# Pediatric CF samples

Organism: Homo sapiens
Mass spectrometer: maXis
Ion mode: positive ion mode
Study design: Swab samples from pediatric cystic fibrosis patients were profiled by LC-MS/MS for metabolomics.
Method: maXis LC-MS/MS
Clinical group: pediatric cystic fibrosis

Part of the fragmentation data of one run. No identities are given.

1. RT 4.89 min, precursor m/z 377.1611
(105.0337,28)
(160.9907,16)
(179.0027,8)
(191.0569,14)
(197.0110,22)
(197.0820,33)
(206.0875,9)
(209.0683,11)
(215.0217,65)
(255.0517,8)
(258.1006,100)
(259.0990,5)
(277.0711,25)
(289.1321,5)
(295.0838,54)
(313.0947,34)
(314.0952,5)
(319.0475,8)

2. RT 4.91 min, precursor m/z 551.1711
(160.9914,12)
(179.0002,19)
(197.0107,30)
(215.0210,100)
(233.0323,9)
(255.0544,20)
(261.1064,16)
(277.0726,23)
(295.0858,81)
(296.0875,14)
(313.0551,19)
(313.0935,98)
(314.0965,11)
(331.0592,83)
(332.0662,12)
(333.0581,29)
(399.1059,9)
(515.1976,11)

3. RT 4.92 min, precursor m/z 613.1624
(179.0001,3)
(215.0183,3)
(252.9996,3)
(261.1068,5)
(271.0159,11)
(277.0749,4)
(289.0285,4)
(295.0828,6)
(313.0940,15)
(314.0981,3)
(323.0912,3)
(329.0819,6)
(375.0404,31)
(376.0466,5)
(377.1862,4)
(393.0513,100)
(394.0554,19)
(395.0446,5)

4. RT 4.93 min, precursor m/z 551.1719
(163.0748,13)
(179.0023,14)
(197.0108,30)
(215.0201,100)
(235.0036,8)
(261.1101,19)
(277.0757,24)
(295.0820,69)
(296.0902,12)
(313.0489,16)
(313.0924,82)
(315.0496,8)
(315.1502,8)
(331.0615,80)
(332.0648,8)
(333.0568,29)
(515.1874,14)
(549.3040,8)

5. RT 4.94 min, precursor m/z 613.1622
(215.0322,7)
(261.1085,20)
(271.0169,20)
(295.0831,12)
(297.1157,7)
(313.0961,21)
(313.1399,7)
(329.0904,12)
(375.0446,44)
(375.1797,12)
(375.2093,21)
(376.0491,8)
(376.2163,7)
(377.1985,15)
(389.2047,6)
(393.0490,100)
(394.0611,9)
(396.0525,6)

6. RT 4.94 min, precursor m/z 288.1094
(105.0319,22)
(137.0934,10)
(145.0579,12)
(149.0587,33)
(151.0272,12)
(171.0138,11)
(179.0011,47)
(187.1562,10)
(197.0096,31)
(201.0790,12)
(215.0216,100)
(223.0824,19)
(245.0669,10)
(246.0703,10)
(251.0204,11)
(258.1014,10)
(263.0753,30)
(264.0862,16)

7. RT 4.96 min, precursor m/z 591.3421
(231.1076,5)
(251.0768,4)
(261.1086,75)
(262.1113,10)
(263.1113,5)
(271.1402,6)
(335.2037,17)
(336.2064,5)
(337.1129,4)
(341.1168,3)
(351.2093,6)
(353.1581,5)
(353.2259,100)
(354.2289,19)
(355.2121,5)
(371.2277,10)
(372.2318,10)
(373.2298,5)

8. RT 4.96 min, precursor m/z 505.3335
(149.0546,2)
(197.0095,3)
(215.0210,4)
(259.1259,2)
(261.1095,15)
(262.1092,4)
(263.1111,2)
(265.1380,5)
(265.1769,2)
(267.1194,3)
(267.1556,33)
(268.1577,5)
(295.0873,2)
(313.1023,1)
(353.2116,2)
(369.1981,2)
(465.1744,2)
(505.3323,100)

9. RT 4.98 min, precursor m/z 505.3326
(111.0786,2)
(149.0590,3)
(179.0052,2)
(215.0246,8)
(216.0314,2)
(223.0564,2)
(227.1235,3)
(261.1089,17)
(262.1102,6)
(264.1197,3)
(265.1399,6)
(265.1758,6)
(267.1555,40)
(268.1605,3)
(331.1067,2)
(369.1873,2)
(447.1726,2)
(505.3336,100)

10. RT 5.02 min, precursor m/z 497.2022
(259.0934,31)
(260.0975,4)
(261.1090,100)
(262.1126,11)
(377.1548,2)
(437.1761,4)
(497.1980,2)

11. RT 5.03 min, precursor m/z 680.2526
(123.0782,2)
(183.1044,2)
(193.1233,2)
(221.1199,2)
(239.1371,3)
(243.0948,3)
(335.1777,2)
(337.1035,50)
(338.1059,8)
(339.2088,3)
(365.1340,100)
(366.1391,31)
(367.1468,4)
(369.1889,3)
(445.2288,2)

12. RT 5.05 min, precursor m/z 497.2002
(95.0537,2)
(109.0662,3)
(111.0813,2)
(117.0698,5)
(133.1021,3)
(147.0792,2)
(157.1011,4)
(175.1101,5)
(215.0243,3)
(259.0923,12)
(261.1087,100)
(262.1111,11)
(277.0621,3)
(317.1369,7)
(377.1546,7)
(437.1765,20)
(438.1777,3)
(497.1972,9)

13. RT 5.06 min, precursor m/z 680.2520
(133.0683,2)
(157.0914,2)
(183.1219,2)
(335.1795,2)
(337.1023,41)
(338.1038,5)
(359.2300,3)
(365.1339,100)
(366.1390,27)

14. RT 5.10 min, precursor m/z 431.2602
(105.0344,18)
(129.0672,15)
(131.0867,12)
(149.0598,46)
(149.0974,10)
(150.0630,17)
(151.0296,11)
(175.1086,17)
(194.0879,10)
(205.0806,10)
(219.1028,10)
(249.0958,12)
(261.1069,23)
(265.0991,11)
(304.8988,11)
(373.0672,17)
(375.2177,13)
(431.2584,100)

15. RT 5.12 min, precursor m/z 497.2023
(133.0994,2)
(175.1113,4)
(257.1149,2)
(259.0931,100)
(260.0962,14)
(261.1089,66)
(262.1083,4)
(317.1389,4)
(377.1530,4)
(437.1729,4)
(497.1966,4)

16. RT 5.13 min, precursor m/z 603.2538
(233.0818,2)
(243.0963,2)
(259.0926,19)
(261.1091,9)
(291.1563,2)
(337.0977,3)
(365.1364,100)
(366.1371,20)
(367.1408,2)

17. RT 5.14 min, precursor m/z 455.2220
(155.1129,8)
(181.0456,9)
(181.0829,12)
(211.0932,56)
(229.0882,37)
(231.1018,12)
(243.0422,9)
(245.1380,20)
(247.1005,28)
(255.1061,14)
(256.1050,13)
(267.1211,47)
(282.1707,10)
(285.1148,49)
(286.1197,13)
(287.1206,9)
(303.1273,8)
(455.2205,100)

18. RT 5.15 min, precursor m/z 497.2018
(121.0752,3)
(133.1033,2)
(157.1016,4)
(175.1115,7)
(221.1192,3)
(235.1316,10)
(259.0929,72)
(260.0963,6)
(261.1094,100)
(262.1123,9)
(263.1588,3)
(337.1017,3)
(377.1545,12)
(378.1574,3)
(437.1771,20)
(438.1861,4)
(495.2128,2)
(497.1978,12)

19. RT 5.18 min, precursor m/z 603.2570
(143.1105,6)
(232.0850,2)
(233.0721,3)
(243.0971,4)
(259.0984,5)
(260.0921,3)
(261.1098,29)
(262.1132,4)
(263.1598,3)
(271.0318,3)
(291.1544,4)
(337.1055,8)
(364.2337,3)
(365.1341,100)
(366.1379,30)
(367.1267,3)
(409.3039,3)
(529.3198,3)

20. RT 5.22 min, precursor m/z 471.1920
(105.0320,7)
(181.1269,7)
(185.1351,6)
(199.0956,7)
(214.1328,8)
(227.0625,13)
(233.0789,32)
(241.0641,7)
(245.0683,43)
(259.0977,7)
(261.1081,100)
(262.1131,18)
(263.0767,25)
(265.0844,8)
(283.0853,9)
(301.0949,21)
(319.1045,12)
(471.1859,9)

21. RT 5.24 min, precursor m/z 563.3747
(145.1015,2)
(169.1265,2)
(229.0330,2)
(233.0789,3)
(261.1098,5)
(263.0676,2)
(291.1105,2)
(319.0501,2)
(326.1290,2)
(337.1009,14)
(338.1080,2)
(349.0934,2)
(363.2554,2)
(365.1383,2)
(373.2221,2)
(561.2973,3)
(561.3407,3)
(563.3757,100)

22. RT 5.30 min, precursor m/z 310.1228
(71.0299,6)
(86.9893,16)
(91.0560,7)
(100.0210,43)
(116.0174,100)
(118.0316,27)
(133.0686,6)
(137.0483,5)
(138.0320,6)
(146.9927,5)
(160.9734,5)
(166.9565,84)
(167.9594,12)
(168.9518,5)
(175.0348,7)
(181.0669,5)
(184.9729,7)
(239.0887,5)

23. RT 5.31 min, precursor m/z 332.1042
(77.0399,5)
(91.0563,3)
(105.0343,54)
(106.0391,10)
(107.0900,4)
(111.0787,3)
(120.0838,3)
(134.0640,3)
(140.0105,6)
(149.0591,100)
(150.0622,15)
(178.9953,3)
(209.0684,3)
(246.1772,3)
(270.0883,4)
(273.0819,3)
(274.0069,3)
(332.1051,3)

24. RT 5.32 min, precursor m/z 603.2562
(121.0099,3)
(177.0495,3)
(188.0728,3)
(189.1089,5)
(196.9830,3)
(200.1301,3)
(261.1102,21)
(273.1026,3)
(289.1344,4)
(302.1641,3)
(332.1021,5)
(337.1023,15)
(365.1328,100)
(366.1402,14)
(367.1112,3)
(367.1430,5)
(368.1438,3)
(466.2007,4)

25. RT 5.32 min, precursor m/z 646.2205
(133.0900,6)
(140.0132,11)
(149.0593,37)
(177.0291,27)
(261.1283,9)
(295.1936,6)
(315.1259,7)
(332.1038,100)
(333.1042,22)
(334.1067,9)
(337.1048,33)
(343.2402,6)
(347.0753,6)
(354.0217,7)
(365.1376,11)
(401.3155,7)
(420.2408,6)
(421.7225,6)

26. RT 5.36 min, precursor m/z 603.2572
(123.0642,4)
(169.0930,3)
(233.1548,3)
(261.1096,25)
(262.1347,3)
(273.1361,5)
(291.1593,3)
(318.2120,3)
(326.1250,5)
(337.1075,10)
(365.1364,100)
(366.1377,12)
(367.1158,7)
(372.0645,4)
(403.1949,4)
(411.1467,3)
(525.2263,4)
(601.3481,4)

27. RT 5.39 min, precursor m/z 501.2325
(105.0269,8)
(123.0447,7)
(173.0049,7)
(189.1061,7)
(219.1069,6)
(227.1214,10)
(232.0900,6)
(249.1792,6)
(254.1337,6)
(256.0925,6)
(257.9971,7)
(261.1094,100)
(262.1119,35)
(263.1676,8)
(265.1447,6)
(285.0582,7)
(305.1777,7)
(323.0616,7)

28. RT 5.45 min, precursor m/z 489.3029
(100.0029,9)
(105.0731,9)
(123.0804,8)
(125.0933,8)
(149.0569,10)
(171.1082,10)
(185.1279,11)
(217.1247,10)
(220.0024,8)
(221.1190,8)
(240.1340,8)
(243.0663,10)
(261.1100,9)
(277.1784,12)
(278.1783,11)
(376.0248,9)
(388.2186,9)
(489.3006,100)

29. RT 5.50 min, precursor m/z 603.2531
(131.0834,6)
(143.0882,7)
(213.0812,5)
(227.1423,5)
(231.2027,4)
(261.1086,26)
(262.1117,6)
(278.9679,4)
(291.1552,7)
(305.1470,4)
(337.1157,9)
(363.2204,4)
(365.1331,100)
(366.1314,13)
(367.1376,10)
(415.2298,4)
(460.1569,5)
(501.1980,4)

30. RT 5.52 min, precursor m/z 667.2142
(169.1018,3)
(227.1410,4)
(337.1031,41)
(338.1063,9)
(353.0982,100)
(354.1029,17)
(549.2310,5)
(609.2523,5)
(610.2544,4)

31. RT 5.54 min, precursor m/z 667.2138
(169.1004,3)
(227.1434,12)
(287.1605,3)
(337.1032,43)
(338.1078,10)
(353.0977,100)
(354.1007,18)
(355.1065,3)
(429.1851,3)
(489.2070,3)
(549.2312,8)
(609.2491,17)
(610.2522,4)

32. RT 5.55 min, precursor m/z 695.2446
(93.0701,3)
(132.0882,2)
(133.0863,2)
(177.0890,2)
(201.1222,2)
(246.1550,2)
(337.1041,10)
(353.0985,100)
(354.1025,23)
(355.1044,3)
(365.1330,94)
(366.1360,18)
(379.2499,2)
(383.1720,2)
(693.4046,2)

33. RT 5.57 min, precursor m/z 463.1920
(81.0723,7)
(105.0344,6)
(107.0727,7)
(120.0532,6)
(135.0818,7)
(143.0953,6)
(149.0626,10)
(186.9179,8)
(228.1201,6)
(233.0835,22)
(245.0830,7)
(274.9014,7)
(347.1041,13)
(353.0964,6)
(373.2372,7)
(461.2517,6)
(461.2904,9)
(463.1908,100)

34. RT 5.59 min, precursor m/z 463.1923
(89.0607,5)
(105.0308,6)
(149.0575,4)
(151.0359,3)
(184.0781,5)
(202.1081,6)
(213.0717,3)
(233.0689,3)
(234.0839,5)
(251.1284,4)
(261.1083,7)
(269.0616,4)
(302.8398,4)
(319.1502,4)
(341.1569,3)
(347.1046,19)
(460.3028,5)
(463.1917,100)

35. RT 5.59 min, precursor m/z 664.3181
(143.0851,5)
(149.0585,4)
(169.1008,11)
(183.1154,4)
(185.1345,5)
(209.1389,4)
(227.1406,34)
(251.1227,4)
(287.1624,14)
(333.1317,4)
(335.1967,4)
(337.1044,53)
(338.1103,11)
(353.0979,100)
(353.3278,4)
(354.0974,8)
(366.1395,5)
(549.2263,5)

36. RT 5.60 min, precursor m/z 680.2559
(335.2229,3)
(337.1048,52)
(338.1055,9)
(353.0997,36)
(354.1060,5)
(365.1352,100)
(366.1382,27)
(367.1323,6)

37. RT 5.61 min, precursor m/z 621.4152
(109.1000,5)
(111.0715,4)
(149.0603,4)
(189.1107,5)
(265.1401,6)
(277.1799,4)
(289.1443,4)
(307.1478,4)
(307.1839,6)
(322.1738,5)
(337.0993,12)
(337.1299,4)
(353.0914,12)
(355.0945,4)
(415.2337,5)
(619.3008,4)
(619.3726,11)
(621.4120,100)

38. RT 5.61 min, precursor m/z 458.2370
(99.0423,5)
(125.1029,6)
(133.1054,6)
(145.1220,6)
(149.0596,100)
(153.0958,5)
(159.0613,9)
(173.0867,7)
(174.0794,6)
(193.0820,8)
(253.1448,8)
(262.1090,6)
(264.1031,6)
(271.1538,5)
(271.2224,6)
(299.0962,5)
(417.0851,6)
(426.2455,5)

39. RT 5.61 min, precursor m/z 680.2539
(165.0538,3)
(335.2152,3)
(337.1034,38)
(338.1084,8)
(351.1884,3)
(353.0980,100)
(354.0993,12)
(365.1342,71)
(366.1378,9)
(367.1122,3)
(369.0947,5)

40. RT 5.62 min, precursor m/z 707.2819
(105.0699,13)
(209.1297,7)
(243.0969,8)
(294.1454,7)
(337.1015,14)
(353.1011,26)
(363.1772,11)
(365.1336,100)
(365.1806,9)
(366.1386,26)
(369.0920,10)
(379.1725,8)
(392.2057,7)
(393.2146,7)
(679.1157,7)
(704.4108,8)
(705.2413,8)
(705.3311,9)

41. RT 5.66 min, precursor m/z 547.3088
(109.1032,4)
(175.0939,4)
(189.1149,3)
(211.1380,3)
(213.1119,3)
(233.0771,14)
(234.0883,5)
(261.1107,5)
(262.1095,3)
(337.1028,100)
(338.1069,19)
(339.1069,5)
(342.1561,3)
(356.2155,3)
(359.2129,3)
(373.2201,5)
(417.2525,3)
(545.3362,6)

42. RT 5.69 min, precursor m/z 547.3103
(93.0698,3)
(213.1129,3)
(222.1207,3)
(227.1229,4)
(233.0795,11)
(265.1375,3)
(269.0780,3)
(269.1440,4)
(277.1160,3)
(287.2082,3)
(295.1568,3)
(335.0920,3)
(337.1013,100)
(338.1057,15)
(369.0736,3)
(373.2261,3)
(485.0387,3)
(545.3488,3)

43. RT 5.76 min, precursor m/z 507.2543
(112.0464,3)
(123.1169,3)
(160.1287,3)
(175.1479,3)
(203.0842,3)
(245.0661,3)
(255.1456,3)
(257.1339,3)
(261.1091,100)
(262.1134,20)
(263.1145,4)
(267.1580,5)
(269.1360,10)
(364.1712,3)
(367.1202,3)
(386.0529,3)
(504.3049,3)
(505.2733,4)

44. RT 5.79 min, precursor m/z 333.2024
(93.0693,2)
(105.0335,100)
(106.0352,5)
(108.0902,3)
(121.1036,3)
(149.0588,94)
(150.0621,10)
(151.0408,2)
(159.1218,2)
(169.0541,2)
(172.9486,2)
(179.0618,2)
(196.0919,3)
(219.0552,3)
(223.0201,2)
(245.1205,2)
(310.9115,2)
(331.1839,2)

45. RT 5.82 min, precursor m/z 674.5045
(117.0905,58)
(133.0787,15)
(163.0748,29)
(164.0791,14)
(175.1350,15)
(196.0954,11)
(227.1364,11)
(233.1763,12)
(253.1571,26)
(283.1751,14)
(337.1033,59)
(349.2510,11)
(355.1990,12)
(359.1417,22)
(365.1356,100)
(367.1099,15)
(391.2169,11)
(670.8839,14)

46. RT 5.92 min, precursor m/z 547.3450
(109.0219,3)
(125.0993,8)
(171.0980,4)
(189.1170,5)
(217.1428,3)
(227.1247,7)
(233.0799,8)
(245.1414,3)
(307.0924,4)
(335.0903,3)
(337.0670,3)
(337.1013,100)
(337.2024,3)
(338.1088,20)
(339.0997,5)
(387.2332,7)
(529.3358,3)
(545.3244,4)

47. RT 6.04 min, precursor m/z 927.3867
(127.0749,3)
(131.0841,4)
(177.0547,4)
(227.1305,3)
(291.1653,3)
(305.1912,4)
(365.2083,4)
(429.2549,3)
(495.6808,3)
(611.2812,3)
(613.2986,5)
(747.3078,3)
(867.3540,13)
(868.3654,5)
(922.9283,3)
(923.0062,14)
(924.0063,6)
(927.3813,100)

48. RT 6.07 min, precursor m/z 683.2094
(149.0604,3)
(217.0470,28)
(218.0478,4)
(336.2193,3)
(337.1022,100)
(337.1651,3)
(337.2239,2)
(338.1081,18)
(338.2373,2)
(339.1074,3)
(365.0957,8)
(365.1372,11)
(366.0991,5)
(366.1386,9)
(367.1403,5)
(369.0898,15)
(370.0972,3)
(437.1982,3)

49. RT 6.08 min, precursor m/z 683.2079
(149.0583,6)
(209.1208,4)
(217.0464,24)
(231.1015,4)
(335.2255,7)
(337.1040,100)
(338.1075,15)
(339.1305,3)
(365.1354,33)
(366.1001,8)
(366.1377,31)
(367.1455,5)
(369.0973,19)
(370.0992,5)
(437.1914,12)
(437.3298,4)
(680.4554,4)
(681.3419,5)

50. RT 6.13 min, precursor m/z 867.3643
(129.0689,10)
(177.0575,12)
(195.1007,13)
(221.1474,10)
(239.1171,9)
(253.1380,8)
(277.1682,10)
(319.1095,10)
(337.1000,12)
(349.1420,9)
(437.1905,11)
(453.1903,16)
(466.3305,9)
(477.2003,9)
(623.2310,8)
(807.3383,28)
(865.4507,8)
(867.3630,100)

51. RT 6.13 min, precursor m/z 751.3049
(93.0709,7)
(155.1102,6)
(220.1405,7)
(227.1279,11)
(233.0773,8)
(281.1034,7)
(293.1613,7)
(337.1068,21)
(363.0874,7)
(385.2606,7)
(395.1727,9)
(396.1069,6)
(416.2124,10)
(437.1925,100)
(438.1969,40)
(439.1916,7)
(470.2202,8)
(490.1656,6)

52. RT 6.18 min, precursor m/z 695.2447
(337.1045,21)
(338.1086,2)
(341.1834,2)
(381.1304,100)
(382.1340,18)
(383.1386,2)

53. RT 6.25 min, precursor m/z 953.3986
(107.0509,9)
(121.0647,7)
(183.1172,6)
(261.1522,6)
(324.8466,7)
(381.1192,13)
(382.1365,9)
(393.2315,6)
(452.2527,11)
(511.2705,7)
(572.2921,8)
(606.3123,6)
(821.3201,6)
(872.3978,8)
(893.3796,12)
(894.3846,14)
(945.0505,7)
(953.3990,100)

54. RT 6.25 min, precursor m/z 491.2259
(123.1198,10)
(133.0898,8)
(135.0370,8)
(135.0840,8)
(153.0536,8)
(184.0704,75)
(224.1234,8)
(261.1103,10)
(271.1090,22)
(272.1195,10)
(302.8780,8)
(369.1888,26)
(375.1513,8)
(473.3117,8)
(488.3404,8)
(489.1391,10)
(489.3095,15)
(491.2214,100)

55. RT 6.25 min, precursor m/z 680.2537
(239.1825,3)
(318.2990,4)
(321.1132,10)
(337.1048,69)
(337.2316,3)
(338.1087,15)
(339.1089,4)
(363.1197,7)
(364.1196,3)
(365.1357,100)
(365.2298,3)
(366.1397,34)
(367.1467,6)
(367.1989,3)
(381.1295,13)
(382.1304,3)
(431.1842,3)
(619.2184,3)

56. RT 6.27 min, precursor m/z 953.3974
(131.0873,9)
(149.0608,7)
(195.1158,10)
(244.8141,9)
(251.1143,7)
(253.0979,8)
(342.0736,11)
(381.1362,10)
(391.2288,8)
(451.2362,7)
(452.2452,9)
(512.2699,11)
(536.0821,7)
(651.0986,11)
(745.3403,7)
(768.8596,7)
(951.3856,9)
(953.3967,100)

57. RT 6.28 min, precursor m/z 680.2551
(133.0862,3)
(191.1093,2)
(228.1271,2)
(311.1275,3)
(321.1068,2)
(335.2167,2)
(337.1030,41)
(338.1072,8)
(363.1189,11)
(364.1234,4)
(365.1347,100)
(365.2174,3)
(366.1372,24)
(367.1363,3)
(367.2013,2)
(381.1288,7)
(450.1187,2)
(677.3834,2)

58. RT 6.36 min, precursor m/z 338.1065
(105.0341,86)
(106.0351,28)
(118.9331,18)
(149.0614,25)
(150.0618,32)
(162.9903,26)
(179.0014,15)
(182.9960,19)
(196.0911,20)
(200.0242,25)
(201.0028,12)
(217.1232,14)
(222.1527,20)
(277.1927,13)
(338.1048,100)

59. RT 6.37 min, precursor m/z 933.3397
(469.0448,3)
(619.2220,100)
(620.2275,34)
(621.2244,8)
(637.2343,20)
(638.2372,6)
(639.2335,2)
(669.3286,6)

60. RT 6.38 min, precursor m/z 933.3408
(469.0469,3)
(619.2222,100)
(620.2245,28)
(621.2245,10)
(637.2330,17)
(638.2363,6)
(669.3289,5)

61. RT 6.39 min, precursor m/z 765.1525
(337.1045,3)
(371.0782,2)
(451.0335,41)
(452.0400,6)
(453.0310,3)
(469.0455,100)
(470.0492,21)
(471.0470,8)

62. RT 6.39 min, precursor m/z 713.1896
(149.0580,5)
(267.0521,2)
(285.0566,3)
(337.1033,7)
(371.0788,6)
(373.2281,3)
(389.0872,7)
(397.0998,2)
(399.0738,100)
(400.0758,26)
(401.0780,4)
(402.0536,5)
(403.0667,2)
(411.0594,8)
(417.0836,69)
(418.0864,16)
(419.0877,4)
(420.0664,6)

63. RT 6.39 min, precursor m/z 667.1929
(244.1208,2)
(334.0908,2)
(351.1175,7)
(353.0765,100)
(354.0803,19)
(355.0782,11)
(355.2195,4)
(373.2227,17)
(374.2228,3)
(391.2353,7)
(663.4199,3)
(664.4340,2)
(665.4430,2)

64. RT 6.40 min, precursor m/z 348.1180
(91.0542,9)
(105.0341,77)
(123.0038,9)
(145.0104,9)
(149.0597,100)
(150.0598,10)
(159.1241,10)
(191.0336,8)
(199.0473,21)
(207.0448,19)
(225.0601,31)
(234.0724,8)
(235.0500,8)
(271.0799,10)
(277.1219,9)
(292.0312,12)
(295.0955,9)
(296.1055,27)

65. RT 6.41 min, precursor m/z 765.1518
(337.1049,4)
(371.0775,3)
(389.0906,4)
(451.0351,38)
(452.0350,6)
(453.0432,3)
(469.0462,100)
(470.0492,20)
(471.0457,7)

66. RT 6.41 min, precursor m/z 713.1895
(105.0349,2)
(149.0607,6)
(285.0606,3)
(337.1038,6)
(338.1083,3)
(371.0764,6)
(372.0786,3)
(389.0878,3)
(399.0735,100)
(400.0779,20)
(401.0772,3)
(402.0493,3)
(411.0552,6)
(417.0838,61)
(418.0854,13)
(420.0565,3)

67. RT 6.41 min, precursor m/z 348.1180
(105.0340,71)
(107.0824,8)
(149.0592,100)
(150.0658,12)
(161.0462,8)
(163.0726,24)
(181.0345,7)
(199.0468,16)
(209.0427,7)
(210.1239,8)
(225.0561,18)
(226.0631,12)
(227.0500,7)
(251.0690,9)
(253.0692,7)
(269.0867,12)
(278.0902,8)
(295.1003,17)

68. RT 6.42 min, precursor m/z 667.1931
(149.0596,3)
(227.1279,3)
(334.0958,7)
(335.1023,3)
(337.1035,27)
(338.1113,7)
(351.0771,3)
(351.1173,22)
(352.1216,6)
(353.0775,100)
(354.0786,13)
(355.0771,6)
(355.1700,2)
(355.2069,3)
(371.2090,5)
(373.2259,12)
(391.2372,5)
(665.4382,8)

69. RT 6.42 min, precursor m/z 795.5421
(85.1024,3)
(117.0836,3)
(133.0859,5)
(149.0583,8)
(164.9215,4)
(166.0842,3)
(169.0909,3)
(295.1652,3)
(335.0963,5)
(336.0887,3)
(337.2737,12)
(338.1102,3)
(399.2017,6)
(421.1824,3)
(439.1389,3)
(481.1960,9)
(482.2036,6)
(795.5436,100)

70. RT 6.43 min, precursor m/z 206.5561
(105.0330,100)
(106.0366,7)
(116.0619,6)
(117.0010,11)
(135.0884,10)
(160.9881,36)
(161.9979,7)
(163.0067,7)
(166.9952,7)
(179.0011,32)
(183.9998,15)
(184.0341,6)
(185.0078,8)
(197.0120,55)
(198.0174,15)
(199.0444,11)
(202.0130,7)
(203.0145,7)

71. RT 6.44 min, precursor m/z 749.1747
(149.0611,13)
(155.1026,6)
(311.0823,7)
(329.0819,16)
(330.0887,10)
(337.1011,13)
(349.1959,5)
(353.2140,6)
(355.0988,32)
(356.1021,14)
(357.0953,6)
(435.0579,100)
(436.0584,35)
(437.0551,27)
(437.1862,9)
(453.0699,69)
(454.0700,28)
(455.0682,17)

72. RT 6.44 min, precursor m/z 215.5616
(77.0386,7)
(77.0639,5)
(82.9578,4)
(91.0512,6)
(97.9891,6)
(105.0329,100)
(106.0380,5)
(116.9953,5)
(160.9905,48)
(166.0014,5)
(179.0017,26)
(181.0060,5)
(182.9935,9)
(184.0051,9)
(197.0121,81)
(202.0172,16)
(209.0199,4)
(212.9836,5)

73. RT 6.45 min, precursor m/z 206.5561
(77.0368,5)
(105.0335,100)
(117.0144,4)
(120.0797,6)
(120.9846,5)
(147.9815,6)
(154.9791,4)
(160.9907,42)
(161.9910,4)
(179.0021,46)
(181.0296,6)
(182.9909,4)
(184.0022,28)
(197.0123,55)
(198.0184,13)
(199.0468,9)
(202.0150,25)
(203.0226,4)

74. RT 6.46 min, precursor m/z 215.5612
(77.0385,5)
(105.0344,100)
(106.0344,12)
(107.0838,5)
(134.9946,6)
(147.9784,7)
(160.9899,40)
(161.9916,6)
(165.9919,6)
(178.9988,53)
(180.0084,11)
(183.9729,5)
(184.0016,11)
(196.8851,5)
(197.0117,85)
(197.0586,5)
(202.0125,16)
(211.0065,5)
